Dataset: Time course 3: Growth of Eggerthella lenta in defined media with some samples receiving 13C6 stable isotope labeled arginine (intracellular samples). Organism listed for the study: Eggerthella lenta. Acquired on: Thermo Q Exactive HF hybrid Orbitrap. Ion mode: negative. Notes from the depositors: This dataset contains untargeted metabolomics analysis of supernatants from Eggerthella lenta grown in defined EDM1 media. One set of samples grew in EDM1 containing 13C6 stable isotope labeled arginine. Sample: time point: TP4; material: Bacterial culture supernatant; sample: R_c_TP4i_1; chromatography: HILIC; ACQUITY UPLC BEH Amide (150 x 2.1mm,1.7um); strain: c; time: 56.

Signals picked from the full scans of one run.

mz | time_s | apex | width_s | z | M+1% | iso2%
136.910 | 74 | 5.8e4 | 7 | - | - | -
191.929 | 74 | 5.7e4 | 15 | - | - | -
321.872 | 74 | 4.7e4 | 5 | - | - | -
194.906 | 74 | 3.3e4 | 7 | - | - | -
143.071 | 74 | 3.2e4 | 3 | - | - | -
315.834 | 74 | 3.2e4 | 8 | - | - | -
294.831 | 74 | 2.5e4 | 6 | - | - | -
264.948 | 74 | 2.5e4 | 5 | - | - | -
235.909 | 74 | 2.0e4 | 5 | - | - | -
222.913 | 74 | 1.8e4 | 3 | - | - | -
482.790 | 74 | 1.7e4 | 4 | - | - | -
218.876 | 74 | 1.7e4 | 7 | - | - | -
89.926 | 74 | 1.7e4 | 6 | - | - | -
206.922 | 74 | 1.6e4 | 4 | - | - | -
201.150 | 74 | 1.6e4 | 3 | - | - | -
326.830 | 74 | 1.6e4 | 3 | - | - | -
250.920 | 74 | 1.5e4 | 4 | - | - | -
141.986 | 74 | 1.3e4 | 3 | - | - | -
119.025 | 74 | 1.2e4 | 4 | - | - | -
484.791 | 74 | 1.1e4 | 3 | - | - | -
109.030 | 75 | 9.7e4 | 10 | - | - | -
197.082 | 75 | 6.3e4 | 4 | - | - | -
203.937 | 75 | 6.3e4 | 9 | - | - | -
159.103 | 75 | 4.7e4 | 5 | - | - | -
146.973 | 75 | 3.8e4 | 5 | - | - | -
199.887 | 75 | 3.5e4 | 7 | - | - | -
211.098 | 75 | 3.4e4 | 5 | - | - | -
183.898 | 75 | 3.3e4 | 11 | - | - | -
98.907 | 75 | 2.7e4 | 7 | - | - | -
204.932 | 75 | 2.5e4 | 6 | - | - | -
171.103 | 75 | 2.2e4 | 3 | - | - | -
150.916 | 75 | 2.2e4 | 9 | - | - | -
138.860 | 75 | 1.9e4 | 5 | - | - | -
187.889 | 75 | 1.7e4 | 5 | - | - | -
201.906 | 75 | 1.6e4 | 5 | - | - | -
189.940 | 75 | 1.3e4 | 5 | - | - | -
125.036 | 75 | 1.3e4 | 4 | - | - | -
101.952 | 75 | 1.2e4 | 4 | - | - | -
232.764 | 75 | 1.1e4 | 4 | - | - | -
173.118 | 76 | 1.1e5 | 3 | - | - | -
200.129 | 76 | 5.1e4 | 5 | - | - | -
112.041 | 76 | 2.3e4 | 17 | - | - | -
89.005 | 76 | 1.3e4 | 4 | - | - | -
231.124 | 77 | 8.6e4 | 3 | - | - | -
213.964 | 77 | 3.5e4 | 4 | - | - | -
165.075 | 77 | 1.4e4 | 3 | - | - | -
171.066 | 78 | 9.5e4 | 5 | - | - | -
145.087 | 78 | 6.7e4 | 4 | - | - | -
275.150 | 78 | 3.2e4 | 3 | - | - | -
239.919 | 78 | 2.9e4 | 5 | - | - | -
317.930 | 78 | 2.8e4 | 8 | - | - | -
110.934 | 78 | 2.0e4 | 7 | - | - | -
171.932 | 78 | 1.9e4 | 5 | - | - | -
101.981 | 78 | 1.6e4 | 10 | - | - | -
74.980 | 78 | 1.4e4 | 7 | - | - | -
145.924 | 78 | 7.3e4 | 22 | - | - | -
297.925 | 78 | 6.0e4 | 10 | - | - | -
180.973 | 78 | 5.1e4 | 5 | - | - | -
293.885 | 78 | 3.0e4 | 8 | - | - | -
301.917 | 78 | 2.5e4 | 8 | - | - | -
103.977 | 78 | 2.3e4 | 9 | - | - | -
335.836 | 79 | 1.1e5 | 8 | - | - | -
231.885 | 79 | 1.1e5 | 5 | - | - | -
112.648 | 79 | 7.8e4 | 3 | - | - | -
351.844 | 79 | 7.8e4 | 3 | - | - | -
283.856 | 79 | 6.1e4 | 7 | - | - | -
273.827 | 79 | 5.3e4 | 5 | - | - | -
417.855 | 79 | 5.2e4 | 7 | - | - | -
361.872 | 79 | 5.1e4 | 4 | - | - | -
371.901 | 79 | 4.5e4 | 3 | - | - | -
242.914 | 79 | 4.2e4 | 6 | - | - | -
260.916 | 79 | 4.2e4 | 6 | - | - | -
430.863 | 79 | 3.9e4 | 4 | - | - | -
214.926 | 79 | 3.8e4 | 6 | - | - | -
413.852 | 79 | 3.7e4 | 4 | - | - | -
285.853 | 79 | 3.3e4 | 6 | - | - | -
328.904 | 79 | 3.3e4 | 4 | - | - | -
404.847 | 79 | 3.1e4 | 9 | - | - | -
297.153 | 79 | 2.9e4 | 6 | - | - | -
280.899 | 79 | 2.8e4 | 6 | - | - | -
403.928 | 79 | 2.7e4 | 4 | - | - | -
416.847 | 79 | 2.4e4 | 8 | - | - | -
358.842 | 79 | 2.3e4 | 6 | - | - | -
200.859 | 79 | 2.2e4 | 7 | - | - | -
271.924 | 79 | 2.1e4 | 6 | - | - | -
203.104 | 79 | 2.0e4 | 42 | - | - | -
272.872 | 79 | 2.0e4 | 7 | - | - | -
335.940 | 79 | 1.9e4 | 6 | - | - | -
320.904 | 79 | 1.7e4 | 6 | - | - | -
393.894 | 80 | 1.3e5 | 3 | - | - | -
411.855 | 80 | 1.1e5 | 5 | - | - | -
101.934 | 80 | 9.6e4 | 10 | - | - | -
401.886 | 80 | 8.9e4 | 3 | - | - | -
318.872 | 80 | 8.4e4 | 4 | - | - | -
345.894 | 80 | 7.9e4 | 4 | - | - | -
290.899 | 80 | 6.6e4 | 4 | - | - | -
154.974 | 80 | 6.5e4 | 3 | - | - | -
429.860 | 80 | 6.0e4 | 3 | - | - | -
403.883 | 80 | 5.4e4 | 3 | - | - | -
392.896 | 80 | 4.8e4 | 3 | - | - | -
255.930 | 80 | 4.6e4 | 9 | - | - | -
489.871 | 80 | 4.4e4 | 3 | - | - | -
398.887 | 80 | 4.3e4 | 3 | - | - | -
303.914 | 80 | 4.2e4 | 6 | - | - | -
353.840 | 80 | 4.1e4 | 3 | - | - | -
213.911 | 80 | 3.8e4 | 5 | - | - | -
275.824 | 80 | 3.7e4 | 6 | - | - | -
264.934 | 80 | 3.6e4 | 3 | - | - | -
104.035 | 80 | 3.5e4 | 4 | - | - | -
152.978 | 80 | 3.4e4 | 3 | - | - | -
347.889 | 80 | 2.6e4 | 3 | - | - | -
197.924 | 80 | 2.4e4 | 6 | - | - | -
338.904 | 80 | 2.4e4 | 3 | - | - | -
156.030 | 80 | 2.3e4 | 10 | - | - | -
233.155 | 80 | 2.3e4 | 16 | - | - | -
215.914 | 80 | 2.3e4 | 4 | - | - | -
341.898 | 80 | 2.3e4 | 4 | - | - | -
256.921 | 80 | 2.2e4 | 5 | - | - | -
136.893 | 80 | 2.2e4 | 12 | - | - | -
405.029 | 80 | 2.1e4 | 9 | - | - | -
271.016 | 80 | 2.1e4 | 3 | - | - | -
233.890 | 80 | 2.1e4 | 8 | - | - | -
198.002 | 80 | 2.0e4 | 10 | - | - | -
353.896 | 80 | 1.9e4 | 7 | - | - | -
200.093 | 80 | 1.9e4 | 9 | - | - | -
171.078 | 80 | 1.7e4 | 15 | - | - | -
115.040 | 80 | 7.2e4 | 16 | - | - | -
68.994 | 80 | 6.4e4 | 5 | - | - | -
240.856 | 80 | 5.6e4 | 9 | - | - | -
342.897 | 80 | 4.1e4 | 4 | - | - | -
485.842 | 80 | 4.0e4 | 4 | - | - | -
233.882 | 80 | 2.8e4 | 5 | - | - | -
339.910 | 80 | 2.8e4 | 7 | - | - | -
102.932 | 80 | 1.9e4 | 15 | - | - | -
238.858 | 81 | 8.3e4 | 8 | - | - | -
202.998 | 81 | 6.1e4 | 8 | - | - | -
227.072 | 81 | 4.5e4 | 5 | - | - | -
343.868 | 81 | 3.7e4 | 9 | - | - | -
377.034 | 81 | 3.4e4 | 12 | - | - | -
360.858 | 81 | 2.4e4 | 10 | - | - | -
337.833 | 81 | 2.1e4 | 8 | - | - | -
434.845 | 81 | 2.1e4 | 8 | - | - | -
91.007 | 83 | 1.8e4 | 5 | - | - | -
223.065 | 83 | 1.1e4 | 4 | - | - | -
212.021 | 83 | 3.1e4 | 3 | - | - | -
212.135 | 83 | 2.6e4 | 11 | - | - | -
215.982 | 83 | 2.5e4 | 10 | - | - | -
119.908 | 83 | 1.9e4 | 17 | - | - | -
236.097 | 83 | 1.8e4 | 6 | - | - | -
146.046 | 83 | 1.8e4 | 27 | - | - | -
138.020 | 83 | 1.6e4 | 32 | - | - | -
91.000 | 83 | 1.6e4 | 10 | - | - | -
101.941 | 83 | 1.4e4 | 38 | - | - | -
393.850 | 83 | 1.3e4 | 5 | - | - | -
150.002 | 84 | 1.1e4 | 9 | - | - | -
131.071 | 85 | 6.2e4 | 6 | - | - | -
222.830 | 85 | 1.5e4 | 9 | - | - | -
287.023 | 85 | 1.1e5 | 2 | - | - | -
125.097 | 85 | 3.6e4 | 2 | - | - | -
231.999 | 85 | 3.1e4 | 6 | - | - | -
311.963 | 85 | 2.3e4 | 4 | - | - | -
387.843 | 85 | 1.4e4 | 4 | - | - | -
100.004 | 85 | 1.2e4 | 14 | - | - | -
234.762 | 85 | 1.2e4 | 10 | - | - | -
150.934 | 85 | 1.1e4 | 6 | - | - | -
199.098 | 86 | 1.7e4 | 8 | - | - | -
177.903 | 87 | 1.8e4 | 39 | - | - | -
256.822 | 87 | 1.4e4 | 38 | - | - | -
258.819 | 87 | 1.4e4 | 13 | - | - | -
384.847 | 87 | 1.4e4 | 8 | - | - | -
235.859 | 87 | 1.1e4 | 8 | - | - | -
233.936 | 88 | 5.8e4 | 40 | - | - | -
90.988 | 88 | 5.2e4 | 11 | - | - | -
112.999 | 88 | 4.2e4 | 3 | - | - | -
231.866 | 88 | 3.7e4 | 6 | - | - | -
212.018 | 88 | 2.9e4 | 13 | - | - | -
321.872 | 88 | 2.9e4 | 17 | - | - | -
100.953 | 88 | 2.7e4 | 8 | - | - | -
159.103 | 88 | 2.2e4 | 8 | - | - | -
218.974 | 88 | 2.0e4 | 6 | - | - | -
356.829 | 88 | 1.9e4 | 58 | - | - | -
142.944 | 88 | 1.7e4 | 39 | - | - | -
127.040 | 88 | 1.6e4 | 6 | - | - | -
364.874 | 88 | 1.6e4 | 18 | - | - | -
194.082 | 88 | 1.4e4 | 25 | - | - | -
116.905 | 88 | 1.4e4 | 37 | - | - | -
223.908 | 88 | 1.3e4 | 31 | - | - | -
253.827 | 88 | 1.3e4 | 10 | - | - | -
379.866 | 88 | 1.3e4 | 7 | - | - | -
189.889 | 88 | 1.3e4 | 14 | - | - | -
190.942 | 88 | 1.1e4 | 5 | - | - | -
149.024 | 88 | 1.0e4 | 15 | - | - | -
349.868 | 88 | 1.3e5 | 39 | - | - | -
130.051 | 88 | 1.2e5 | 15 | - | - | -
229.874 | 88 | 4.6e4 | 36 | - | - | -
190.881 | 88 | 4.1e4 | 8 | - | - | -
146.906 | 88 | 3.1e4 | 10 | - | - | -
231.945 | 88 | 2.4e4 | 17 | - | - | -
190.939 | 88 | 2.4e4 | 38 | - | - | -
188.888 | 88 | 2.2e4 | 24 | - | - | -
